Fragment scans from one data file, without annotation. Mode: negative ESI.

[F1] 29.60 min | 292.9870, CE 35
strong (>30%): 157.0119
medium (5-30%): 89.0248 224.8825 224.9861 224.9988 238.8951 246.9205 247.8935 264.9312
weak (<5%): 156.8952 158.0148 203.9035 224.9383 234.8586 246.8452 248.8970 248.9175

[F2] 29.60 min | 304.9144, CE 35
strong (>30%): 174.9561
medium (5-30%): 146.9613 276.9189
weak (<5%): 175.9595 236.9164

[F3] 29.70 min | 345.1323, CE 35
strong (>30%): 277.1442
medium (5-30%): 197.1156 278.1476
weak (<5%): 254.8842 276.9406 299.2085 327.2332

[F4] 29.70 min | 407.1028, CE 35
strong (>30%): 259.0861
medium (5-30%): 260.0894
weak (<5%): 338.8577

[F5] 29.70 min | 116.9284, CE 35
strong (>30%): 71.0499
medium (5-30%): 59.0134 72.9741 73.0290 74.0243 87.0446 98.0242
weak (<5%): 88.0398 99.0083

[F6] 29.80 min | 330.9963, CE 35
strong (>30%): 263.0084
medium (5-30%): 218.9823 234.9327 264.0122 286.9163 302.8442
weak (<5%): 262.8553 271.0630 284.9172 284.9546 304.8590
